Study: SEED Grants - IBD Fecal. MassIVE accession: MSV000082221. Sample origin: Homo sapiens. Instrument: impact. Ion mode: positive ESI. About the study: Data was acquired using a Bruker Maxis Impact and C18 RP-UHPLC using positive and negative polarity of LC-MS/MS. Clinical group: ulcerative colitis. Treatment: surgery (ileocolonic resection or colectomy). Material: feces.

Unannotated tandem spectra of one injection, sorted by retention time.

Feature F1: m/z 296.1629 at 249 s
286.1618 76; 285.1619 533; 271.1443 94; 270.1324 135; 269.1294 104; 225.1341 115; 212.1279 113; 211.1215 358; 210.1159 82; 164.0707 231; 136.0751 302; 125.0818 311; 124.0768 999; 110.0610 277

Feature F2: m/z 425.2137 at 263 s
425.2163 351; 422.2887 204; 371.2553 407; 354.2570 272; 353.2462 999; 335.2373 314; 325.2502 225; 243.1366 283; 213.1639 687; 199.1485 211; 161.1311 211; 159.1157 243

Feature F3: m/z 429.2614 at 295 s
429.2608 999; 427.2487 203

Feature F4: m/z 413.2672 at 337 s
413.2670 999

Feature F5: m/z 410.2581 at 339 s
401.7516 253; 401.2547 467; 392.7505 252; 392.2485 539; 356.2676 313; 355.2635 894; 338.2586 199; 337.2548 227; 319.2392 245; 310.2614 302; 309.2589 999; 199.1488 269; 147.1197 234; 145.1010 306

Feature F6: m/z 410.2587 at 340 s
392.2491 726; 355.2628 999; 337.2523 470; 309.2567 732; 199.1527 539; 145.0991 449

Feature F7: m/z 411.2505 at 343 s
411.2516 999

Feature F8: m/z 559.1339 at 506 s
559.1325 999; 357.0657 43; 301.0575 35

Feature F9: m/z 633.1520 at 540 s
633.1479 999; 357.0683 40; 356.0706 35; 355.0731 60; 301.0656 40; 184.8873 51

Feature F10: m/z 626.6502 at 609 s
625.0349 134; 624.0358 908; 623.0312 999; 622.0266 59; 559.0192 50; 542.0095 84; 541.0084 152; 540.0037 51; 479.9900 47; 478.9918 81; 477.9957 46; 476.9972 74; 415.9690 44; 190.9018 74

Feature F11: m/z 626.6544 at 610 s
625.0366 112; 624.0341 853; 623.0331 999; 622.0324 79; 559.0201 60; 558.0091 32; 542.0141 105; 541.0089 141; 540.0128 41; 479.9979 61; 478.9967 67; 477.9937 43; 416.9790 40; 190.9021 77
